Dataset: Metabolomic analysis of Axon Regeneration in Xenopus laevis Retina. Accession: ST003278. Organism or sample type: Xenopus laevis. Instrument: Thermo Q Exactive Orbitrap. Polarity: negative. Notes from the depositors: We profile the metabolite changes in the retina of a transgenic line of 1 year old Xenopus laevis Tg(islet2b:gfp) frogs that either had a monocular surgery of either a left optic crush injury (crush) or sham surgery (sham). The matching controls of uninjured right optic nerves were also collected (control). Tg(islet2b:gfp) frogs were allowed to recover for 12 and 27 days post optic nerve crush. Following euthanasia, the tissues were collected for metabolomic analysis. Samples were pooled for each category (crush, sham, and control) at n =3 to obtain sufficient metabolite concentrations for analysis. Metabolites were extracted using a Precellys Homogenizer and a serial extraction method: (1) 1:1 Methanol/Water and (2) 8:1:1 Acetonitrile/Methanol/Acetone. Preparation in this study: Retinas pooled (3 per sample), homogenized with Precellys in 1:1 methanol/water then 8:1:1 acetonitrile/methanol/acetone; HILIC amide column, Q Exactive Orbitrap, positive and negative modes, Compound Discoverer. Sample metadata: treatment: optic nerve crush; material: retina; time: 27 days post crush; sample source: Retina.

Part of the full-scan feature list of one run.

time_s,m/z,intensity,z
236,159.845,8.6e4,-
236,236.096,8.0e4,-
236,174.088,7.5e4,-
236,261.814,6.7e4,-
236,382.164,6.0e4,-
236,298.097,5.4e4,-
236,194.988,5.0e4,-
236,287.152,4.4e4,-
236,182.022,4.2e4,-
236,173.108,3.2e4,-
236,261.144,2.8e4,-
236,241.758,2.8e4,-
236,188.897,2.6e4,-
236,260.816,2.4e4,-
236,131.070,2.2e4,-
236,168.989,2.1e4,-
237,253.827,7.7e4,-
237,256.822,7.4e4,1
237,172.027,7.1e4,-
237,231.932,4.4e4,-
237,219.845,3.7e4,-
237,265.851,3.6e4,-
237,325.185,3.3e4,-
237,182.988,3.2e4,-
237,213.880,2.8e4,-
237,471.710,2.7e4,-
237,221.842,2.5e4,-
237,173.828,2.2e4,-
237,116.034,2.0e4,-
238,167.836,1.8e5,-
238,169.833,1.4e5,-
239,157.870,2.0e5,-
239,161.842,1.8e5,-
239,246.125,1.7e5,1
239,345.184,1.5e5,-
239,156.056,1.5e5,-
239,84.008,1.4e5,-
239,200.805,1.3e5,-
239,158.978,1.2e5,-
239,114.016,1.1e5,-
239,140.985,8.7e4,-
239,293.090,8.1e4,-
239,228.994,7.9e4,-
239,102.956,7.4e4,-
239,250.112,7.4e4,-
239,105.959,6.5e4,-
239,383.158,6.3e4,-
239,222.080,6.1e4,-
239,118.930,5.3e4,-
239,231.071,5.2e4,-
239,284.081,5.2e4,-
239,87.008,5.1e4,-
239,264.136,4.5e4,-
239,98.024,4.2e4,-
239,314.113,3.7e4,-
239,91.491,3.7e4,-
239,140.912,3.6e4,-
239,293.176,3.5e4,-
239,321.103,3.5e4,-
239,297.869,3.3e4,-
239,191.000,3.3e4,-
239,119.993,3.2e4,-
239,131.035,3.1e4,-
239,153.991,2.8e4,-
239,336.078,2.8e4,-
239,299.867,2.5e4,-
239,118.004,2.5e4,-
239,159.066,2.0e4,-
239,70.595,1.4e4,-
240,88.003,1.2e5,-
240,87.709,2.0e4,-
241,209.833,2.4e5,-
241,232.109,2.4e5,-
241,219.855,1.9e5,-
241,221.852,1.8e5,-
241,125.898,1.8e5,-
241,260.141,1.7e5,-
241,155.970,1.5e5,-
241,118.013,1.4e5,-
241,178.815,1.3e5,-
241,186.001,1.3e5,-
241,165.000,1.1e5,-
241,148.006,1.1e5,-
241,219.091,9.6e4,-
241,107.993,9.2e4,-
241,309.959,8.2e4,-
241,180.973,6.9e4,-
241,132.869,6.7e4,-
241,214.880,6.7e4,-
241,185.865,6.4e4,-
241,127.896,6.4e4,-
241,203.844,5.3e4,-
241,386.075,5.2e4,-
241,270.066,4.9e4,-
241,130.956,4.8e4,-
241,421.227,4.8e4,-
241,328.128,3.9e4,-
241,208.827,3.8e4,-
241,157.967,3.7e4,-
241,180.812,3.6e4,-
241,87.709,3.5e4,-
241,164.928,3.4e4,-
241,144.893,3.0e4,-
241,230.766,2.9e4,-
241,216.876,2.7e4,-
241,177.844,2.7e4,-
241,157.862,2.6e4,-
242,125.899,2.4e5,-
242,170.870,2.1e5,-
242,204.944,1.7e5,-
242,172.867,1.3e5,-
242,176.817,1.1e5,-
242,135.970,8.1e4,-
242,191.855,7.7e4,-
242,142.896,6.9e4,-
242,87.713,4.5e4,-
242,336.859,4.3e4,-
242,194.924,4.1e4,-
242,182.896,4.0e4,-
242,87.711,3.3e4,-
242,232.764,3.2e4,-
244,235.926,2.5e5,-
244,180.899,1.6e5,-
244,249.942,1.4e5,-
244,188.933,1.3e5,-
244,191.929,4.3e4,-
249,172.092,1.0e5,-
249,156.056,5.2e4,-
252,305.963,1.6e5,-
252,209.834,1.3e5,-
252,307.961,1.3e5,-
252,107.993,1.3e5,-
252,157.870,1.1e5,-
252,221.852,1.1e5,-
252,178.815,1.0e5,-
252,118.014,9.5e4,-
252,142.896,8.3e4,-
252,186.001,7.8e4,-
252,159.869,6.9e4,-
252,210.824,3.7e4,-
252,226.801,2.6e4,-
252,172.148,2.5e4,-
252,174.864,1.2e4,-
254,172.083,1.4e5,-
254,185.865,5.5e4,-
254,203.947,4.7e4,-
254,188.861,2.9e4,-
254,219.090,2.8e4,-
254,298.097,2.7e4,-
254,159.878,2.4e4,-
254,137.023,2.1e4,-
254,241.758,2.1e4,-
254,161.875,2.0e4,-
254,209.061,1.6e4,-
254,131.035,1.3e4,-
255,158.846,2.5e5,-
255,172.084,1.1e5,-
255,172.091,9.4e4,-
255,191.855,7.5e4,-
255,181.899,1.6e4,-
256,75.007,9.9e4,-
256,171.870,2.0e4,-
257,193.815,2.5e5,-
257,222.080,2.1e4,-
258,133.040,2.4e4,-
259,789.385,4.4e4,-
259,87.709,4.3e4,-
259,87.708,2.7e4,-
259,143.034,1.8e4,-
260,89.023,1.8e5,-
260,102.956,5.3e4,-
261,169.873,4.8e4,-
262,134.894,1.9e5,-
262,117.055,5.7e4,-
263,84.008,2.2e5,-
263,181.081,4.4e4,-
264,789.402,8.0e4,-
264,117.928,4.6e4,-
266,196.811,1.6e5,-
266,128.034,6.8e4,-
266,91.491,6.4e4,-
267,171.831,1.7e5,-
267,156.055,9.1e4,-
268,232.109,2.1e5,-
268,158.978,1.8e5,-
268,381.160,1.8e5,-
268,253.827,1.5e5,-
268,258.819,1.5e5,-
268,437.687,1.3e5,-
268,789.418,1.2e5,-
268,148.006,1.2e5,-
268,92.974,1.1e5,-
268,121.028,8.5e4,-
268,87.714,7.8e4,-
268,179.902,7.3e4,-
269,140.985,2.2e5,-
269,129.055,2.1e5,-
269,171.830,1.2e5,-
269,261.813,7.7e4,-
270,87.007,1.6e5,-
